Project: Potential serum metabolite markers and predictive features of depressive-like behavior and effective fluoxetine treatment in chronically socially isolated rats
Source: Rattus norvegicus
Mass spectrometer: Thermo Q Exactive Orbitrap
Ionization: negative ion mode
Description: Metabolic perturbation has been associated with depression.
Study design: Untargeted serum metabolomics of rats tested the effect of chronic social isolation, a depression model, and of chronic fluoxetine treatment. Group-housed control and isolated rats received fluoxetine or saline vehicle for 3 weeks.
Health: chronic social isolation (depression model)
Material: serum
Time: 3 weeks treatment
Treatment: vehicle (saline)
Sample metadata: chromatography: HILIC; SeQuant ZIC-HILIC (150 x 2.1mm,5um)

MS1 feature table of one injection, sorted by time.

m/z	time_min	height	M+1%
262.9894	17.12	2.2e4	-
230.1512	17.12	2.0e4	-
220.0080	17.12	1.6e4	-
199.0231	17.12	1.0e4	-
99.9267	17.18	1.2e4	-
123.0213	17.18	8.9e3	-
201.0387	17.23	1.9e5	7
202.1204	17.23	1.1e5	-
269.0877	17.23	7.3e4	12
187.0427	17.23	5.8e4	-
345.0001	17.23	1.7e4	-
204.0485	17.23	1.5e4	-
112.9907	17.23	1.5e4	-
158.0161	17.23	1.4e4	-
153.0316	17.23	1.1e4	-
382.2231	17.23	9.3e3	-
139.0160	17.23	9.2e3	-
256.9553	17.23	8.9e3	-
120.0581	17.23	8.7e3	-
249.9418	17.23	7.8e3	-
139.0525	17.23	7.2e3	-
233.1507	17.29	1.4e5	9
277.0126	17.29	1.2e5	-
199.0706	17.29	4.1e4	-
266.9839	17.29	2.7e4	-
173.1304	17.29	1.7e4	-
189.0415	17.29	1.4e4	-
321.0391	17.29	1.1e4	-
77.0156	17.34	1.2e4	-
71.0139	17.40	6.9e4	-
89.0348	17.40	4.0e4	-
112.9830	17.40	1.6e4	-
379.0505	17.40	1.2e4	-
332.1461	17.40	9.8e3	-
169.0878	17.40	9.7e3	-
174.0028	17.45	3.0e5	3
224.9997	17.45	4.1e4	-
238.9498	17.45	1.4e4	-
235.9538	17.45	7.8e3	-
211.0842	17.51	3.2e4	-
292.9865	17.51	1.8e4	-
89.0477	17.56	5.2e4	-
360.9742	17.56	1.4e4	-
177.0129	17.56	1.1e4	-
324.9238	17.62	1.6e4	-
293.0488	17.62	8.6e3	-
520.9094	17.62	8.1e3	-
61.9882	17.68	5.2e5	-
129.0206	17.68	2.6e4	-
540.3299	17.68	8.1e3	-
161.0941	17.73	6.6e4	-
630.8020	17.79	9.5e3	-
203.0054	17.79	7.6e3	-
118.9054	17.84	2.4e5	-
116.9085	17.84	2.3e5	-
96.9704	17.84	5.2e4	-
89.0338	17.84	3.7e4	-
101.9820	17.84	1.3e4	-
144.9245	17.84	9.7e3	-
134.0372	17.84	8.3e3	-
125.8743	17.84	7.7e3	-
86.0002	17.90	1.3e5	-
215.0335	17.90	2.8e4	-
316.9476	17.90	2.8e4	-
78.9594	17.90	7.9e3	-
129.0206	17.95	2.9e4	-
242.0521	17.95	2.0e4	-
384.9352	17.95	1.9e4	-
293.1351	17.95	1.5e4	-
125.0369	17.95	8.1e3	-
103.9212	17.95	8.0e3	-
89.0153	18.01	3.5e4	-
112.9904	18.01	3.4e4	-
146.9623	18.01	2.1e4	-
164.9578	18.01	7.5e3	-
77.0156	18.06	1.3e4	-
452.9225	18.06	1.0e4	-
217.0302	18.06	8.7e3	-
186.9236	18.06	8.1e3	-
375.1382	18.12	5.6e4	-
197.9638	18.12	4.5e4	-
187.1096	18.12	3.8e4	-
230.1260	18.12	2.8e4	-
419.1643	18.12	1.3e4	-
443.1260	18.12	1.3e4	-
120.9025	18.18	8.3e4	-
151.0411	18.18	2.2e4	-
365.1094	18.18	1.3e4	-
122.8996	18.18	1.3e4	-
103.9532	18.18	1.2e4	-
233.1549	18.18	1.0e4	-
164.0476	18.18	8.2e3	-
155.0473	18.18	7.3e3	-
116.9085	18.23	2.4e5	-
122.0261	18.23	1.3e5	-
71.0139	18.23	8.3e4	-
129.0206	18.23	2.8e4	-
112.9908	18.23	1.9e4	-
84.9436	18.23	1.8e4	-
127.9405	18.23	1.5e4	-
